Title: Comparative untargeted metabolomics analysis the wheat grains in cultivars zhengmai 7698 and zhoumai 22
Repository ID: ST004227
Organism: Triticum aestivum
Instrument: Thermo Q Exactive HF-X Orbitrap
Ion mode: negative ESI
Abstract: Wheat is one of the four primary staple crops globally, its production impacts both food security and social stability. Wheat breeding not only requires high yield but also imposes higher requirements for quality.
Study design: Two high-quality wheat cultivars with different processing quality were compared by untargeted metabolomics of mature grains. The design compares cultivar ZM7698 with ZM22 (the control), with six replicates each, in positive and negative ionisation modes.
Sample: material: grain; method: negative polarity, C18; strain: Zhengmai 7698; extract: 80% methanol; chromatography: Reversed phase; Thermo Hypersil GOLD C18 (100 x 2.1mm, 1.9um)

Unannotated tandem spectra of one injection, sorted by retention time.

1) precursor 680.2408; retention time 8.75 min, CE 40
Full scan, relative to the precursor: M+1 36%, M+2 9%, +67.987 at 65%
# mass/charge;Intensity
279.2331;1.000
301.0062;0.697
476.2783;0.605
300.9630;0.300
112.9852;0.257
544.2752;0.241
212.9486;0.155
158.9852;0.136
229.9566;0.127
205.0849;0.117

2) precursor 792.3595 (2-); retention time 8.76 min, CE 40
# mass/charge;Intensity
300.9974;1.000
112.9838;0.430
710.6821;0.311
279.2318;0.181
1490.7849;0.164
736.1223;0.135
370.8820;0.132
158.3304;0.123
111.2594;0.122

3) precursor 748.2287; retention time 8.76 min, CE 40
# mass/charge;Intensity
281.2490;1.000
279.2323;0.856
300.9727;0.840
255.2343;0.825
78.9585;0.484
301.0158;0.458
710.6660;0.332
476.2839;0.324
280.2401;0.311
152.9958;0.290
179.1217;0.264
703.8116;0.204
544.2801;0.203
282.2553;0.202

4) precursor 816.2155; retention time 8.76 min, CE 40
# mass/charge;Intensity
213.7546;1.000
300.9934;0.337
584.7194;0.088
666.0884;0.077
371.6697;0.069
390.3808;0.068
332.0831;0.057

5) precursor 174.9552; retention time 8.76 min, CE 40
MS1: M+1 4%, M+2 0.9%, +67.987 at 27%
# mass/charge;Intensity
146.9602;1.000
118.9651;0.290
174.9554;0.159
160.9760;0.042

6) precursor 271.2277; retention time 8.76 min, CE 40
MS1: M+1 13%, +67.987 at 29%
# mass/charge;Intensity
271.2277;1.000
225.2220;0.269
253.2171;0.101
235.2063;0.055
57.0334;0.045
269.2116;0.037
71.0496;0.030
204.9911;0.021
202.9934;0.020
84.0211;0.020
250.9961;0.018
197.1915;0.017
223.0002;0.013
223.2081;0.011

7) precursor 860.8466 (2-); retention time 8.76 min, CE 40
# mass/charge;Intensity
301.0105;1.000
300.9666;0.700
710.7358;0.415
1144.3292;0.228
194.7827;0.215
1177.3816;0.199
483.2869;0.191
119.4729;0.184
119.2243;0.179

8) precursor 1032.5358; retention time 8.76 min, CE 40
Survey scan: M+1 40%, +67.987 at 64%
# mass/charge;Intensity
112.9860;1.000
301.0065;0.833
300.9696;0.793
218.9788;0.418
193.9136;0.387
791.2954;0.381

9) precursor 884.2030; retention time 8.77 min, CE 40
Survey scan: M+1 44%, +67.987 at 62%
# mass/charge;Intensity
214.2596;1.000
300.9900;0.399
214.2335;0.317
62.4252;0.143
310.4150;0.090
63.8598;0.078

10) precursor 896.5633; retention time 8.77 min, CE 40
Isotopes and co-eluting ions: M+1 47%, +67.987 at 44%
# mass/charge;Intensity
213.7972;1.000
213.8236;0.848
112.9844;0.672
301.0099;0.322
300.9686;0.248
718.7000;0.149
600.4929;0.136
695.6154;0.122
240.8885;0.120
737.8588;0.120
251.9425;0.117
124.0925;0.108
102.0154;0.096

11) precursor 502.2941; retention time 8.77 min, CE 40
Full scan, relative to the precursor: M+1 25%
# mass/charge;Intensity
277.2172;1.000
502.2945;0.607
78.9579;0.174
224.0695;0.113
301.0033;0.064
152.9943;0.029
168.0436;0.023
300.9616;0.023
242.0799;0.022

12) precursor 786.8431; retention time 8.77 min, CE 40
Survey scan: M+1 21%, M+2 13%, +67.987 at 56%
# mass/charge;Intensity
300.9761;1.000
57.9319;0.363
378.3883;0.359
78.9588;0.336

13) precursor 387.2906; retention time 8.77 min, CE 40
# mass/charge;Intensity
387.2908;1.000
112.9845;0.212
215.2366;0.178
114.9885;0.095
300.9894;0.073
215.2108;0.068
326.9875;0.040
180.9747;0.037
248.9630;0.036
80.9644;0.030
250.9676;0.027
223.0004;0.024
235.2349;0.023
122.0369;0.023

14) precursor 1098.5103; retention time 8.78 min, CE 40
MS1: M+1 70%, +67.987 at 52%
# mass/charge;Intensity
213.7671;1.000
300.9888;0.260
359.7217;0.064
178.9793;0.064
550.8780;0.062
198.0372;0.062
237.8380;0.056

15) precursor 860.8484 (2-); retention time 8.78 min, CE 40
# mass/charge;Intensity
215.6808;1.000
301.0081;0.189
300.9707;0.178
159.1756;0.112
1591.0101;0.108
527.5446;0.108
419.9340;0.098
174.6828;0.089

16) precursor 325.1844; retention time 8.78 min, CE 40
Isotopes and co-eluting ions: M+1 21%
# mass/charge;Intensity
325.1844;1.000
183.0116;0.281
213.7645;0.173
300.9928;0.053
197.0299;0.043
264.9942;0.030
304.9882;0.023
170.0053;0.017
198.0371;0.015
184.0206;0.014
210.2416;0.013
256.9874;0.012
127.8340;0.010
102.0997;0.010

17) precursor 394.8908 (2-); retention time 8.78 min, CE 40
# mass/charge;Intensity
146.9375;1.000
190.9278;0.961
102.9476;0.690
300.9739;0.377
258.9186;0.249
376.2742;0.201
88.0396;0.164
62.5230;0.153
114.0193;0.149
301.0168;0.138
62.5265;0.125
710.1326;0.116
58.0289;0.097
314.9922;0.094

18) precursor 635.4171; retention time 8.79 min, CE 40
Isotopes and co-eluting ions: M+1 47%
# mass/charge;Intensity
301.0117;1.000
300.9682;0.652
255.2357;0.215
501.4335;0.185
144.0543;0.169
220.9612;0.160

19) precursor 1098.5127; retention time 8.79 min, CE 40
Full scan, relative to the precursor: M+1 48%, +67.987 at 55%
# mass/charge;Intensity
300.9759;1.000
301.0320;0.454
455.7234;0.271
710.7094;0.269
614.5389;0.265
711.9219;0.201

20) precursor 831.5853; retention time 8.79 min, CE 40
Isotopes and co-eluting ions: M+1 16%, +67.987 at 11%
# mass/charge;Intensity
215.9172;1.000
301.0086;0.132
542.5591;0.110
480.6955;0.106
167.9069;0.100

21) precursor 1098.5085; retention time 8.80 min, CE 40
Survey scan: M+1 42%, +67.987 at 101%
# mass/charge;Intensity
215.8841;1.000
215.9108;1.000
301.0053;0.484
300.9700;0.417
432.4885;0.234
112.9858;0.178

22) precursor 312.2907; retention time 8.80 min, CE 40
# mass/charge;Intensity
312.2950;1.000
215.1176;0.593
175.9588;0.397
174.9559;0.326
146.9621;0.201
300.9810;0.139
147.9652;0.121
267.2362;0.069
183.0131;0.059
205.9147;0.050
118.9660;0.045
135.0674;0.045
85.8930;0.043

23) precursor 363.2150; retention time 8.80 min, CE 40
# mass/charge;Intensity
158.9777;1.000
226.9657;0.437
130.9826;0.416
295.2274;0.408
59.0126;0.221
363.2110;0.178
114.9874;0.169
215.1263;0.100
215.0862;0.085
302.9909;0.081
322.9965;0.057
342.9858;0.039
102.9879;0.036
57.0336;0.036

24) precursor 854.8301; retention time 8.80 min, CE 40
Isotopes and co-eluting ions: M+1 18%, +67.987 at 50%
# mass/charge;Intensity
300.9944;1.000
420.1552;0.324
418.8796;0.316
454.2023;0.315
403.2807;0.307
135.1371;0.304
138.1343;0.273
63.9805;0.244

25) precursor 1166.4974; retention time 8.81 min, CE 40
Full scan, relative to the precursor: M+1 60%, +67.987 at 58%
# mass/charge;Intensity
300.9691;1.000
301.0107;0.896
112.9855;0.706
733.4764;0.410
1076.8422;0.385
187.8164;0.354

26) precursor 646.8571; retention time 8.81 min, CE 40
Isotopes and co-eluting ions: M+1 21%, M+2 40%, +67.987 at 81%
# mass/charge;Intensity
221.6765;1.000
221.6549;0.935
300.9707;0.911
301.0139;0.799
87.6048;0.429
158.8459;0.421

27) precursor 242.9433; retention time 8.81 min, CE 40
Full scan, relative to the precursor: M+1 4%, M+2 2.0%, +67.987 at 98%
# mass/charge;Intensity
174.9554;1.000
146.9602;0.752
118.9652;0.149
160.9762;0.036

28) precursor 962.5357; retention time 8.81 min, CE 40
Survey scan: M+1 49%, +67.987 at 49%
# mass/charge;Intensity
300.9704;1.000
112.9852;0.786
301.0118;0.731
710.1909;0.618
788.0268;0.319
748.0416;0.307
780.6024;0.306
269.7920;0.288
225.8076;0.279
286.3438;0.257

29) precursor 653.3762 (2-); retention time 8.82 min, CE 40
# mass/charge;Intensity
397.1349;1.000
255.2324;0.969
415.1443;0.409
257.1531;0.211
221.6796;0.176
300.9647;0.175
221.6577;0.169
101.0229;0.162
301.0089;0.144
113.0228;0.140
1166.8196;0.090
145.9171;0.089
1046.7543;0.086
710.7299;0.086

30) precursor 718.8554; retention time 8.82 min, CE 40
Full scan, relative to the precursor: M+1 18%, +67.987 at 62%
# mass/charge;Intensity
216.2259;1.000
216.1991;0.540
300.9791;0.438
174.9570;0.279
282.2562;0.186
255.2343;0.168
281.2507;0.168
265.2782;0.165
499.4138;0.154
63.0127;0.149

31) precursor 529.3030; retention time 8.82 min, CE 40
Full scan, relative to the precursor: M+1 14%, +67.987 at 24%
# mass/charge;Intensity
529.3036;1.000
96.9588;0.243
300.9823;0.169
279.2376;0.116
393.1768;0.053
401.3205;0.044
325.1882;0.044
76.0458;0.042
85.0291;0.039
131.9102;0.037
101.9712;0.036

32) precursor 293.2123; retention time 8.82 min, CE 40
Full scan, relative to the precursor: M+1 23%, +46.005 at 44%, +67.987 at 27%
# mass/charge;Intensity
293.2167;1.000
89.0232;0.525
96.9589;0.427
157.0109;0.303
225.1851;0.173
272.9990;0.073
252.9915;0.065
221.1566;0.063
191.1821;0.048
112.9854;0.043
236.1082;0.037
224.9988;0.036
264.9924;0.034
181.1811;0.033

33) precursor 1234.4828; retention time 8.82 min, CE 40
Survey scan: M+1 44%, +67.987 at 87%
# mass/charge;Intensity
301.0074;1.000
112.9840;0.491
300.9661;0.431
321.1745;0.281
230.2723;0.256
187.1883;0.248
261.7723;0.245
154.1329;0.235

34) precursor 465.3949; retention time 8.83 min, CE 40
# mass/charge;Intensity
214.0583;1.000
421.4052;0.896
397.2348;0.496
397.3740;0.461
214.0234;0.308
214.0991;0.258
337.1892;0.252
351.3670;0.252
364.9911;0.228
301.0153;0.215
213.9886;0.206
146.9259;0.191
96.9596;0.190
259.1873;0.188

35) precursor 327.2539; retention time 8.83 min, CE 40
# mass/charge;Intensity
327.2537;1.000
146.9377;0.379
102.9477;0.329
309.2433;0.320
265.2534;0.283
300.9965;0.218
190.9277;0.205
306.9842;0.083
242.9889;0.070
190.9938;0.059
247.0026;0.050
226.9964;0.047
306.9478;0.044
282.8164;0.043

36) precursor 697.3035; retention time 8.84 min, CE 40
# mass/charge;Intensity
300.9786;1.000
301.0197;0.676
123.1203;0.491
435.2446;0.487
183.9138;0.463
389.2061;0.448
140.8513;0.443
214.0187;0.432

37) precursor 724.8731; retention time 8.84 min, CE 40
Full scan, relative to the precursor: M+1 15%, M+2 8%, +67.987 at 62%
# mass/charge;Intensity
300.9834;1.000
112.9855;0.525
279.2370;0.248
471.8625;0.225
492.8992;0.224
300.0698;0.206
78.9588;0.203
122.0198;0.201
531.4517;0.198
129.1004;0.179

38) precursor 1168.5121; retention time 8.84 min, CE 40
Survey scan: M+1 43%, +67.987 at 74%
# mass/charge;Intensity
300.9707;1.000
301.0083;0.935
551.8362;0.514
345.1765;0.488

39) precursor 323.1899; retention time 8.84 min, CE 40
# mass/charge;Intensity
323.1906;1.000
96.9590;0.436
300.9821;0.123
302.9902;0.107
178.9925;0.059
303.1818;0.058
214.9920;0.055
262.9933;0.054
242.9879;0.050
255.2339;0.048
283.0036;0.046
198.9995;0.045
219.0059;0.041
216.9891;0.036

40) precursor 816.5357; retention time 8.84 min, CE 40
# mass/charge;Intensity
214.9964;1.000
300.9908;0.257
279.2355;0.152
751.8619;0.110
447.5147;0.101
524.0267;0.094
254.1571;0.088
221.8741;0.083

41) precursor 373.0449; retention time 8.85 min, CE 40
# mass/charge;Intensity
357.0138;1.000
174.9554;0.447
225.0077;0.396
146.9600;0.349
304.9142;0.337
208.9773;0.336
300.9698;0.255
301.0129;0.229
358.9999;0.145
333.0004;0.116
353.0038;0.115
228.9913;0.103
282.9972;0.091
236.9536;0.072

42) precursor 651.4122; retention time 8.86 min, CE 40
# mass/charge;Intensity
300.9899;1.000
174.9575;0.559
242.9456;0.192
159.1840;0.154
65.9111;0.130

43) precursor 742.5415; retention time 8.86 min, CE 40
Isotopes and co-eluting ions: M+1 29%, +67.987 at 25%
# mass/charge;Intensity
279.2321;1.000
300.9850;0.588
301.0215;0.200
622.0532;0.200
126.8858;0.144
87.9784;0.133

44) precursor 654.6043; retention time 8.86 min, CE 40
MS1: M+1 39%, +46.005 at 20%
# mass/charge;Intensity
301.0080;1.000
654.6049;0.957
300.9642;0.479
309.3191;0.346
200.8302;0.182
161.8035;0.171
97.1312;0.158

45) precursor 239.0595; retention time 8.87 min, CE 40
# mass/charge;Intensity
223.0281;1.000
102.9557;0.604
216.0289;0.141
91.0210;0.087
74.9902;0.058
190.9942;0.048
112.9856;0.046
178.9940;0.035
218.9888;0.029
149.0099;0.026
206.9989;0.025
239.0620;0.023
199.0027;0.022
222.9927;0.020

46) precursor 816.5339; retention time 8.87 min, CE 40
# mass/charge;Intensity
300.9806;1.000
709.8540;0.418
430.0346;0.181
605.0909;0.181
637.1096;0.164
279.2366;0.162
315.7921;0.158
230.9155;0.154
113.0968;0.141

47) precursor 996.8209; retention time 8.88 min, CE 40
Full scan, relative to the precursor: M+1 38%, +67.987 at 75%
# mass/charge;Intensity
217.9948;1.000
300.9913;0.373
777.8521;0.193
288.7077;0.185
476.6670;0.172
643.5820;0.163
119.0437;0.152

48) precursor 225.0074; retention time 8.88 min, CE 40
# mass/charge;Intensity
225.0091;1.000
208.9757;0.924
89.0232;0.248
204.9918;0.196
74.9902;0.099
157.0129;0.087
218.0039;0.050
205.0060;0.039
93.0006;0.038
217.9677;0.037
185.0037;0.037
179.0565;0.036
208.9549;0.036
156.9902;0.034

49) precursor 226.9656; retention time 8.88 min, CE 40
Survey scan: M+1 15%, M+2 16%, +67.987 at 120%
# mass/charge;Intensity
158.9776;1.000
130.9825;0.836
114.9876;0.177
102.9876;0.154
142.9935;0.102
178.9946;0.094
86.9934;0.092
163.0000;0.076
210.9764;0.070
206.9902;0.062
207.0089;0.050
92.9953;0.047
70.9982;0.043
181.0726;0.039

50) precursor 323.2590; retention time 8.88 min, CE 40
# mass/charge;Intensity
96.9589;1.000
301.0049;0.127
79.9569;0.074
122.9759;0.046
302.9904;0.046
178.9936;0.043
303.1846;0.042
216.9912;0.039
199.0005;0.037
262.9937;0.034
255.2351;0.029
283.0048;0.027
186.9399;0.023
66.0044;0.021

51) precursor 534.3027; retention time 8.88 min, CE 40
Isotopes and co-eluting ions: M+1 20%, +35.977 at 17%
# mass/charge;Intensity
312.2903;1.000
300.9692;0.647
301.0127;0.565
170.8336;0.196
279.2376;0.191
488.2513;0.174

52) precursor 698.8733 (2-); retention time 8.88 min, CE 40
# mass/charge;Intensity
300.9847;1.000
279.2332;0.289
714.7933;0.234
714.6391;0.132
280.2357;0.113
152.9948;0.109
119.0363;0.083

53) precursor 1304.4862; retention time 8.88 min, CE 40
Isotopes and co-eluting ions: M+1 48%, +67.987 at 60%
# mass/charge;Intensity
214.2094;1.000
301.0009;0.250
900.4473;0.082
145.0445;0.073
596.0328;0.066

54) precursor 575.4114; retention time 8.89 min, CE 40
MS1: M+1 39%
# mass/charge;Intensity
575.4122;1.000
301.0015;0.385
133.0295;0.271
166.9251;0.176
560.4003;0.149
213.1912;0.145
112.9858;0.127

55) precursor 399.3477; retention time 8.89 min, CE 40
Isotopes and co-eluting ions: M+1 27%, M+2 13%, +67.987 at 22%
# mass/charge;Intensity
399.3479;1.000
300.9893;0.214
72.9926;0.154
330.9861;0.101
262.9979;0.059
338.9957;0.050
379.0056;0.043
163.9873;0.041
352.3878;0.041
185.8223;0.039
74.9561;0.037
142.9996;0.036
166.1602;0.036
169.2032;0.034

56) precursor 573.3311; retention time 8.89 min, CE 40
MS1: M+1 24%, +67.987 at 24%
# mass/charge;Intensity
573.3320;1.000
300.9896;0.538
96.9590;0.464
164.9284;0.267
174.9574;0.190
300.9048;0.099
505.3172;0.087
232.9165;0.085
146.9623;0.079
478.8197;0.069
211.9259;0.069
82.9877;0.068
243.2107;0.067

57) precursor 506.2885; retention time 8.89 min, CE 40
# mass/charge;Intensity
215.1920;1.000
279.2335;0.898
506.2918;0.875
241.2170;0.535
438.2633;0.505
281.2455;0.317
78.9584;0.265
280.2384;0.200
301.0083;0.189
300.9719;0.187
196.0389;0.106
165.9482;0.097

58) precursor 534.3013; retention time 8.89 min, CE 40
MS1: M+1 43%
# mass/charge;Intensity
300.9957;1.000
312.2961;0.830
279.2355;0.487
133.0195;0.246
75.8920;0.246
137.8904;0.227

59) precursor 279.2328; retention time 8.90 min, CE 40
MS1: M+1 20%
# mass/charge;Intensity
279.2330;1.000
216.1787;0.026
238.9965;0.011
259.0043;0.008
190.9946;0.005
59.0130;0.005
218.9894;0.005
261.2241;0.005

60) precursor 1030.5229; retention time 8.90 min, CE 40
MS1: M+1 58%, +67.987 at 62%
# mass/charge;Intensity
300.9928;1.000
112.9857;0.520
709.7191;0.244
146.9900;0.146
282.7914;0.126
159.1024;0.114

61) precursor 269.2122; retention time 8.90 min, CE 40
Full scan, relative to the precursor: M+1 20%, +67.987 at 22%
# mass/charge;Intensity
269.2125;1.000
216.2160;0.177
248.9964;0.087
228.9923;0.085
223.2095;0.081
116.9954;0.043
132.9796;0.040
200.9987;0.028
240.9916;0.025
188.9983;0.024
140.9980;0.023
209.0058;0.023
104.9830;0.019
210.9909;0.019

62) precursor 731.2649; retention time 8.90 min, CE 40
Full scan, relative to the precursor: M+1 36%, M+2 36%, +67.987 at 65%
# mass/charge;Intensity
216.1421;1.000
300.9965;0.299
279.2358;0.180
468.7290;0.154
711.9153;0.122
152.9956;0.113
78.9585;0.105
136.0263;0.100
115.0794;0.097

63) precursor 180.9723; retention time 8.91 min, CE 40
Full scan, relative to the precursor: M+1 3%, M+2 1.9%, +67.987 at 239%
# mass/charge;Intensity
112.9845;1.000
101.0232;0.026
89.0233;0.023
59.0128;0.022

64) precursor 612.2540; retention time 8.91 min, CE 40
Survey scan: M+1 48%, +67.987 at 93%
# mass/charge;Intensity
213.8540;1.000
279.2332;0.377
476.2779;0.284
300.9992;0.230
544.2698;0.104
78.9582;0.064
87.9453;0.060
63.0813;0.054

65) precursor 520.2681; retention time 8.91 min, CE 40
# mass/charge;Intensity
152.9948;1.000
112.9845;0.644
78.9579;0.461
433.2359;0.385
300.9806;0.313
248.9633;0.218
520.2746;0.189
180.9739;0.102
316.9498;0.088
460.3283;0.076
90.0809;0.060
401.0477;0.057
51.9321;0.056

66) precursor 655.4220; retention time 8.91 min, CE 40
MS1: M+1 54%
# mass/charge;Intensity
300.9904;1.000
59.0129;0.610
277.1829;0.237
566.7173;0.195
205.1608;0.192
111.9282;0.185
437.2589;0.178

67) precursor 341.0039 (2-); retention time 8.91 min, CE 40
# mass/charge;Intensity
300.9964;1.000
215.4355;0.634
89.0242;0.614
59.0130;0.514
215.3971;0.487
221.6715;0.402
216.9911;0.377
236.9974;0.345
252.9921;0.311
71.0130;0.278
280.9846;0.266
290.7200;0.212
219.3492;0.201
378.8297;0.199

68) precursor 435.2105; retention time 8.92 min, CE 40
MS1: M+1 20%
# mass/charge;Intensity
435.2107;1.000
167.0868;0.170
300.9906;0.108
419.1794;0.057
205.1629;0.041
78.9581;0.016
58.0233;0.012
105.0295;0.011
129.0879;0.010
89.1041;0.010

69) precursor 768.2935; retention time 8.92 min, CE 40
# mass/charge;Intensity
279.2329;1.000
281.2484;0.703
280.2363;0.390
78.9579;0.154
301.0100;0.068
112.9854;0.050
168.0437;0.043
224.0720;0.038
300.9680;0.037
279.2007;0.033
709.9035;0.030
281.2107;0.022
473.8045;0.021

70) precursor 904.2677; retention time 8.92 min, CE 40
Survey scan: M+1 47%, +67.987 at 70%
# mass/charge;Intensity
216.1426;1.000
300.9919;0.316
111.8861;0.107
338.9482;0.102
233.0810;0.099
248.9642;0.098
115.0108;0.095

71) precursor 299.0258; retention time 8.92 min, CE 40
# mass/charge;Intensity
282.9949;1.000
150.9875;0.453
278.9908;0.350
266.9679;0.320
238.9956;0.161
79.9567;0.137
208.9763;0.128
218.9897;0.125
94.9244;0.111
149.0107;0.100
250.9993;0.095
148.9295;0.088
215.9579;0.074
202.9944;0.073

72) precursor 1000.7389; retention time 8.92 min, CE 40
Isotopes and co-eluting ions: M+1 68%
# mass/charge;Intensity
279.2326;1.000
1000.7414;0.717
301.0008;0.291
78.9585;0.132
856.5165;0.105
358.4325;0.097
70.9725;0.080

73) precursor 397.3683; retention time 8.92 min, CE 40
# mass/charge;Intensity
397.3696;1.000
351.3637;0.450
301.0035;0.315
96.9589;0.171
300.9619;0.070
90.9329;0.065
376.9928;0.065
192.9303;0.057
146.9241;0.043
59.0131;0.042
167.0895;0.038
224.8856;0.034
167.1237;0.033

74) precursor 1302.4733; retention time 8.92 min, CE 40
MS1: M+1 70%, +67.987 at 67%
# mass/charge;Intensity
301.0101;1.000
112.9840;0.350
300.9538;0.339
714.1654;0.288
708.6817;0.255
301.0698;0.230
575.1221;0.204
348.3896;0.192
301.1230;0.188

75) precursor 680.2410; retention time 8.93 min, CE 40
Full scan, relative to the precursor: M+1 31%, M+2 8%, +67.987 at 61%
# mass/charge;Intensity
214.2153;1.000
476.2786;0.578
279.2333;0.525
300.9769;0.188
544.2723;0.158
112.9853;0.121
301.0143;0.111
78.9585;0.099
59.0176;0.060
96.0756;0.057
56.9118;0.056

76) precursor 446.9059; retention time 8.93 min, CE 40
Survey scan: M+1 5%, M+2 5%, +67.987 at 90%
# mass/charge;Intensity
174.9555;1.000
146.9603;0.418
242.9434;0.405
300.9869;0.090
310.9373;0.054
225.0109;0.049
118.9666;0.037

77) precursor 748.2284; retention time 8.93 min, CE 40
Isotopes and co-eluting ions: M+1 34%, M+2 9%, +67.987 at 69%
# mass/charge;Intensity
301.0052;1.000
279.2327;0.910
281.2486;0.890
255.2365;0.572
710.4513;0.496
300.9624;0.383
112.9851;0.342
78.9581;0.338
280.2386;0.298
544.2761;0.293
152.9964;0.257
256.2399;0.245
291.9553;0.182

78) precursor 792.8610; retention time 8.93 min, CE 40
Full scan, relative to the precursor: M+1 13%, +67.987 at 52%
# mass/charge;Intensity
301.0020;1.000
710.4796;0.343
300.9616;0.307
129.1051;0.149
511.1846;0.145
77.8838;0.130

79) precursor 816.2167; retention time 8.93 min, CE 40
# mass/charge;Intensity
300.9789;1.000
711.5600;0.219
279.2337;0.150
544.2771;0.146
90.0185;0.106

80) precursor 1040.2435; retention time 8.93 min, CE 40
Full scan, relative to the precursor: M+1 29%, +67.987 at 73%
# mass/charge;Intensity
300.9826;1.000
112.9856;0.246
711.5862;0.217
949.5804;0.206
183.0335;0.197
301.0432;0.193
233.2964;0.178
97.0951;0.164

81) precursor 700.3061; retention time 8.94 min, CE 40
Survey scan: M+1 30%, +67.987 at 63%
# mass/charge;Intensity
112.9845;1.000
301.0053;0.512
300.9629;0.155
180.9742;0.112
134.1410;0.099
313.7622;0.087
318.8754;0.078
119.0175;0.077
121.0692;0.075

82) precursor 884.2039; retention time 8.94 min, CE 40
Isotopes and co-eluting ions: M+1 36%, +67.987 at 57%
# mass/charge;Intensity
216.2677;1.000
216.2417;0.501
300.9981;0.474
789.2412;0.217
831.3775;0.205
380.4508;0.181
149.0774;0.171
271.9000;0.165
470.0655;0.157
271.9363;0.156

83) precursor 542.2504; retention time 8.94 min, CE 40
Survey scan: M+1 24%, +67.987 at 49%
# mass/charge;Intensity
542.2509;1.000
152.9950;0.874
78.9579;0.543
301.0075;0.270
300.9649;0.112
455.2265;0.095
262.0145;0.092
280.0252;0.076
205.9858;0.069
96.9689;0.053
279.2364;0.040
174.9790;0.036
379.1415;0.034
356.8353;0.033

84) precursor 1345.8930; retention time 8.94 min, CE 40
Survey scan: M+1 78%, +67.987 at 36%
# mass/charge;Intensity
279.2336;1.000
301.0066;0.721
504.3083;0.574
766.5295;0.383
826.7916;0.188
104.9995;0.167

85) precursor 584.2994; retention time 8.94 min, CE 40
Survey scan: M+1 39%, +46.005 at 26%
# mass/charge;Intensity
312.2914;1.000
214.7604;0.939
174.9570;0.357
301.0089;0.239
175.9601;0.219
242.9445;0.206
146.9610;0.168
311.9382;0.135
243.9476;0.130
203.7757;0.120
292.2201;0.120
159.9807;0.116
271.2145;0.110
154.1519;0.106

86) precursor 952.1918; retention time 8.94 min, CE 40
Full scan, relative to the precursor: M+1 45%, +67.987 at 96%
# mass/charge;Intensity
300.9782;1.000
301.0333;0.294
547.0208;0.232
90.9400;0.219
329.2928;0.219
825.9506;0.219
544.7103;0.212
86.0001;0.210
947.1461;0.207
301.0909;0.191

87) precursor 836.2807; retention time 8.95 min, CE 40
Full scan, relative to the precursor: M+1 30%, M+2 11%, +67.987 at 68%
# mass/charge;Intensity
300.9913;1.000
711.6696;0.181
150.9751;0.116
112.9851;0.114
294.7462;0.102
580.7524;0.101
76.9571;0.099
344.1531;0.094

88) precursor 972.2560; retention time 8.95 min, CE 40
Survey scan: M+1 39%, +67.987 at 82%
# mass/charge;Intensity
300.9822;1.000
612.2865;0.231
530.8632;0.223
545.6554;0.215
123.8975;0.198
136.8680;0.194
90.9860;0.184

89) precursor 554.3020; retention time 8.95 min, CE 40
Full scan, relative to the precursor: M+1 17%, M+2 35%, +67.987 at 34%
# mass/charge;Intensity
279.2326;1.000
504.3101;0.806
301.0006;0.287
463.6888;0.073
78.9581;0.069
530.7523;0.060
242.8159;0.059
98.8815;0.057

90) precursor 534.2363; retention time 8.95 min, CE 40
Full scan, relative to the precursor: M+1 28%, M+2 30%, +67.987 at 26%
# mass/charge;Intensity
279.2328;1.000
476.2787;0.691
534.2375;0.583
78.9579;0.164
196.0398;0.116
301.0105;0.091
300.9678;0.084
312.2932;0.057
140.0124;0.052
316.0261;0.034
348.0472;0.031
169.8033;0.031
93.9985;0.027

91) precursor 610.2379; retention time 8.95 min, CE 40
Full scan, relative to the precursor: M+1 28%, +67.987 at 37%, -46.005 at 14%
# mass/charge;Intensity
152.9951;1.000
300.9803;0.955
542.2516;0.816
110.9750;0.691
78.9579;0.687
610.2455;0.445
481.9244;0.138
279.2356;0.115
219.8198;0.111
100.0135;0.105
